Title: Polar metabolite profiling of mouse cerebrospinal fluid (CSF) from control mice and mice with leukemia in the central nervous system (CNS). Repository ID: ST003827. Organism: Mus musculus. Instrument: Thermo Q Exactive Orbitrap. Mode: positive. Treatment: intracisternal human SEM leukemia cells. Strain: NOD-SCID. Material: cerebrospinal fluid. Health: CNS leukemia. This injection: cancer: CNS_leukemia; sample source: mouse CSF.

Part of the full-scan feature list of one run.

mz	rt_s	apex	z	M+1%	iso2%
245.160	391	4.7e6	-	-	-
159.076	392	4.7e7	1	7	-
141.066	392	3.7e7	1	6	-
123.055	392	3.8e6	1	6	-
161.092	399	5.3e6	-	-	-
155.081	402	1.3e7	1	8	-
238.099	402	8.0e6	1	23	30
88.076	402	3.6e6	-	-	-
146.045	407	2.7e6	1	7	-
171.076	408	1.4e7	1	8	-
74.096	414	3.5e7	-	-	-
203.139	416	1.0e7	1	9	-
130.086	416	2.7e6	1	7	-
202.118	418	8.9e6	1	9	2
171.113	418	3.9e6	1	11	-
170.129	422	6.2e6	1	8	-
191.102	426	1.4e7	1	7	-
261.107	426	2.6e6	1	13	-
222.097	427	2.6e7	1	8	4
221.113	427	1.0e7	1	9	-
165.051	427	3.3e6	-	-	-
244.079	427	3.2e6	-	-	-
198.087	427	3.1e6	-	-	-
122.084	429	2.5e7	-	-	-
432.031	429	1.7e7	1	22	9
219.097	429	5.9e6	1	10	-
164.092	429	4.3e6	-	-	-
170.092	430	2.1e7	1	7	-
227.102	430	3.4e6	1	12	-
124.087	430	2.6e6	-	-	-
189.087	434	4.6e7	1	7	1
130.050	434	2.1e7	1	5	-
124.100	434	1.2e7	-	-	-
172.060	434	1.0e7	1	8	-
245.076	434	8.8e6	1	10	-
317.086	434	5.2e6	1	13	-
227.066	434	4.4e6	1	9	-
84.044	434	4.1e6	-	-	-
218.113	434	3.6e6	-	-	-
358.123	434	3.5e6	1	15	-
273.071	434	3.2e6	1	12	-
590.052	434	3.2e6	1	25	-
157.061	435	8.7e7	1	7	1
139.050	435	4.7e7	1	6	-
257.076	435	1.4e7	1	10	-
276.071	435	7.0e6	1	13	-
127.050	435	6.6e6	-	-	-
154.050	435	4.9e6	1	9	-
315.070	435	4.3e6	1	10	-
260.076	435	4.2e6	-	-	-
194.048	435	3.2e6	-	-	-
77.091	435	2.9e6	-	-	-
121.039	435	2.7e6	-	-	-
230.065	435	2.7e6	-	-	-
302.086	435	2.6e6	-	-	-
192.050	435	2.6e6	-	-	-
190.107	435	2.5e6	-	-	-
137.071	435	2.5e6	-	-	-
275.087	437	2.0e7	1	10	2
217.082	437	7.1e6	1	8	-
213.087	437	4.4e6	-	-	-
272.076	437	3.9e6	-	-	-
120.065	438	1.3e8	1	5	1
102.055	438	2.0e7	-	-	-
241.154	438	5.1e6	-	-	-
215.066	438	3.6e6	-	-	-
122.084	440	1.1e8	-	-	-
116.070	440	4.3e7	1	6	-
173.055	440	5.6e6	1	7	-
155.045	440	5.0e6	1	6	-
121.081	440	4.0e6	-	-	-
75.075	440	3.6e6	-	-	-
229.081	442	6.2e6	1	10	-
122.082	446	1.2e7	1	5	-
202.071	446	8.9e6	1	8	-
151.086	446	3.8e6	1	10	-
74.096	448	4.6e7	1	5	-
247.092	448	2.7e7	1	10	1
101.071	448	4.2e6	-	-	-
150.076	449	8.5e6	1	6	-
233.113	449	5.5e6	1	10	-
189.123	449	3.4e6	-	-	-
106.086	451	3.5e7	-	-	-
256.092	451	2.7e7	1	10	-
182.081	453	4.6e6	1	10	-
184.060	454	6.3e7	1	10	-
263.075	454	4.9e7	1	11	2
192.108	454	2.2e7	-	-	-
245.065	454	1.4e7	1	11	2
308.133	454	1.3e7	1	13	3
192.086	454	8.2e6	1	8	-
174.085	454	4.6e6	-	-	-
115.039	454	2.7e6	-	-	-
74.096	456	4.2e7	-	-	-
187.071	456	2.2e7	1	7	1
229.154	456	7.0e6	1	12	-
145.099	456	4.2e6	-	-	-
169.060	456	3.3e6	-	-	-
106.086	457	5.9e7	1	4	-
146.081	457	4.6e6	1	8	-
153.066	459	3.3e6	-	-	-
189.087	462	6.5e7	1	7	1
88.076	462	4.4e6	-	-	-
171.076	464	1.0e7	1	8	-
217.081	464	8.4e6	1	9	-
161.092	467	9.3e6	1	6	-
580.068	467	2.6e6	-	-	-
162.112	470	2.0e8	1	8	1
143.034	470	2.4e6	-	-	-
160.133	472	1.4e7	1	9	-
201.087	472	8.5e6	1	9	-
104.107	473	4.5e7	-	-	-
146.117	473	4.6e6	1	9	-
278.086	477	4.5e6	1	12	-
175.107	480	4.3e6	1	8	-
243.097	485	3.9e6	-	-	-
104.107	486	1.9e8	1	0	-
181.097	486	1.3e7	-	-	-
274.103	486	1.2e7	1	11	-
105.110	486	1.1e7	1	5	-
236.076	491	6.2e6	1	8	-
156.029	491	4.9e6	1	7	-
229.081	492	6.0e6	1	9	-
249.107	496	4.4e7	1	9	1
74.096	496	4.1e7	-	-	-
132.065	496	1.3e7	1	5	-
365.173	496	7.5e6	1	17	-
256.044	496	5.2e6	1	12	-
252.107	496	3.7e6	-	-	-
261.107	497	4.1e6	1	12	-
301.102	497	3.4e6	1	13	-
120.065	499	3.4e7	-	-	-
150.076	499	9.8e6	-	-	-
102.055	500	1.8e7	-	-	-
172.067	500	4.5e6	-	-	-
74.096	505	3.8e7	-	-	-
225.048	505	5.9e6	-	-	-
203.066	507	3.7e8	1	8	1
185.055	507	1.2e8	1	7	1
167.045	507	5.0e7	1	8	-
137.034	507	3.1e7	1	7	-
139.050	507	5.0e6	1	7	-
121.039	507	4.8e6	-	-	-
187.071	508	8.4e6	1	8	-
276.143	508	8.3e6	1	13	-
155.045	510	1.8e7	1	6	-
259.092	510	3.8e6	1	11	-
214.071	511	3.0e7	1	9	-
217.081	513	9.7e7	1	9	1
185.092	513	5.5e7	1	10	-
236.076	513	1.2e7	1	9	3
178.071	513	8.1e6	1	6	-
191.102	513	7.1e6	-	-	-
199.071	513	4.5e6	-	-	-
184.108	513	2.8e6	-	-	-
120.065	515	8.8e7	1	4	-
102.055	515	4.2e7	-	-	-
219.097	515	4.0e7	1	9	-
204.086	515	9.1e6	1	9	-
293.097	515	8.6e6	1	11	-
232.081	515	6.8e6	1	9	-
234.097	515	6.7e6	1	11	-
262.128	515	5.5e6	1	15	-
190.071	515	5.3e6	-	-	-
84.044	515	4.8e6	-	-	-
143.045	515	4.5e6	-	-	-
186.076	515	4.2e6	-	-	-
248.076	515	3.9e6	-	-	-
230.065	515	2.8e6	-	-	-
276.071	515	2.6e6	-	-	-
298.093	516	3.3e6	-	-	-
216.086	516	2.6e6	-	-	-
167.081	518	1.2e7	1	11	-
104.070	518	9.6e6	-	-	-
206.102	518	3.1e6	-	-	-
149.071	518	3.0e6	-	-	-
257.065	519	2.4e6	-	-	-
250.091	521	1.7e7	1	10	-
212.055	521	1.1e7	1	10	-
248.112	521	7.2e6	1	12	-
221.113	521	5.4e6	-	-	-
156.029	521	4.3e6	-	-	-
192.050	523	1.2e8	1	7	1
212.095	523	3.9e7	1	7	-
164.055	523	9.2e6	-	-	-
220.081	523	7.2e6	1	9	-
202.034	523	6.6e6	-	-	-
265.102	523	5.1e6	1	11	-
191.066	523	5.0e6	-	-	-
280.102	523	4.3e6	1	12	-
263.087	523	4.3e6	-	-	-
262.091	523	4.0e6	1	12	-
294.081	523	4.0e6	1	13	-
173.055	523	3.9e6	-	-	-
146.045	523	3.6e6	-	-	-
351.157	523	3.2e6	1	18	-
304.113	523	2.8e6	-	-	-
147.028	524	2.6e6	-	-	-
132.070	527	8.8e6	-	-	-
74.060	527	6.2e6	-	-	-
